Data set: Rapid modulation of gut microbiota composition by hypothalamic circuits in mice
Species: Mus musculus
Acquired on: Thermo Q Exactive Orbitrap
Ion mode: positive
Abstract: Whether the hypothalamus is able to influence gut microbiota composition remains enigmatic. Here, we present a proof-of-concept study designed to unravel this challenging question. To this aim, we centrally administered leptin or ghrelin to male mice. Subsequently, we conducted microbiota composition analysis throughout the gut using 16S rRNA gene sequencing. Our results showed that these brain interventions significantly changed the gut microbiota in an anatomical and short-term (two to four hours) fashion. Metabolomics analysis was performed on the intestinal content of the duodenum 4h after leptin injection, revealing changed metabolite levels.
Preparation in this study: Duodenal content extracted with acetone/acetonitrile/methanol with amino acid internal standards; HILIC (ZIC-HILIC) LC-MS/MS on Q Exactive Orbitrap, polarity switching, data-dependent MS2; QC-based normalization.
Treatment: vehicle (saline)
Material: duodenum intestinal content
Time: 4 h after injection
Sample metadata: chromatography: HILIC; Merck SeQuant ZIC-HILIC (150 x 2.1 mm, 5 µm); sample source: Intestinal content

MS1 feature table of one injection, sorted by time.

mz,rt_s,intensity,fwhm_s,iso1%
205.0971,303,1.2e5,13,-
212.1280,303,9.6e4,26,-
333.2168,303,8.8e4,16,-
541.1962,303,7.9e4,20,-
581.3290,303,4.0e4,13,-
251.1752,303,3.9e4,16,-
172.1331,303,2.8e4,33,-
176.1181,307,1.5e6,26,11
456.4054,307,1.3e6,13,-
194.1539,307,7.3e5,17,-
214.1800,307,4.8e5,17,-
138.0913,307,4.1e5,23,11
245.0766,307,3.4e5,17,-
113.0345,307,2.8e5,17,-
223.1439,307,2.3e5,30,-
284.1489,307,1.8e5,13,-
777.3944,307,1.8e5,16,50
703.5078,307,8.9e4,23,64
110.0349,307,8.2e4,13,-
148.0968,307,4.2e4,111,-
209.1382,307,3.7e4,131,-
194.0672,310,1.4e6,13,-
450.3581,310,1.3e6,13,27
342.2635,310,7.9e5,13,-
446.3259,310,6.7e5,13,-
685.3583,310,4.3e5,17,37
414.3213,310,4.2e5,10,-
146.1539,310,3.2e5,17,-
139.0614,310,2.9e5,17,-
180.1382,310,2.8e5,20,-
236.1643,310,2.4e5,16,-
243.1701,310,2.3e5,16,-
668.3312,310,2.0e5,13,-
440.3725,310,1.7e5,10,-
190.1073,310,1.5e5,13,-
154.0376,310,1.2e5,13,-
147.0916,310,9.1e4,20,-
259.1437,310,8.9e4,20,-
67.0292,310,7.1e4,85,-
161.1072,310,6.8e4,46,-
158.0964,310,5.4e4,144,-
167.0815,310,4.9e4,78,-
414.3573,314,1.1e6,13,-
102.0913,314,8.4e5,75,-
286.3101,314,6.3e5,17,18
412.3416,314,3.8e5,13,-
105.0423,314,2.0e5,78,-
196.1331,314,1.8e5,17,-
171.1128,314,6.1e4,30,-
84.0574,317,7.9e5,108,-
85.0275,317,6.8e5,10,-
102.0662,317,6.8e5,39,-
164.1069,317,5.4e5,17,-
410.2895,317,4.9e5,13,-
152.1069,317,3.8e5,13,-
210.1235,317,3.7e5,13,-
384.3110,317,3.2e5,13,-
519.1130,317,2.9e5,17,36
277.1543,317,2.3e5,13,-
85.0257,317,2.0e5,17,-
183.1491,317,1.8e5,13,-
85.0242,317,9.4e4,17,-
267.1272,317,7.9e4,49,-
195.0877,317,5.0e4,62,-
420.3317,317,4.9e4,52,-
116.1433,317,4.4e4,20,-
170.0964,317,4.2e4,92,-
219.1490,317,3.4e4,30,-
209.1647,317,3.3e4,20,-
118.0862,320,1.0e6,36,-
137.1073,320,5.9e5,26,13
196.1695,320,5.2e5,16,12
200.1069,320,5.1e5,20,-
470.3471,320,4.6e5,13,-
392.2793,320,4.2e5,10,-
239.1176,320,3.0e5,13,-
420.3100,320,2.6e5,13,-
388.2537,320,1.4e5,98,-
250.0377,320,1.2e5,33,-
165.1022,320,1.2e5,20,-
215.1178,320,1.1e5,29,-
188.1645,320,9.0e4,16,-
245.1283,320,8.2e4,26,-
175.0713,320,7.9e4,20,-
264.1262,320,5.3e4,13,-
267.0643,320,5.2e4,23,-
210.1489,320,4.9e4,62,-
158.1288,320,4.7e4,16,-
176.1071,320,4.5e4,23,-
71.0605,320,4.3e4,62,-
89.0709,320,4.2e4,88,-
663.3332,320,4.1e4,62,-
105.0448,320,2.9e4,49,-
124.1121,323,6.8e5,13,10
149.1073,323,2.8e5,33,-
156.0589,323,1.5e5,20,-
237.1595,323,1.0e5,16,-
253.0929,323,6.7e4,13,-
233.1130,323,3.7e4,16,-
245.1646,327,1.1e6,13,-
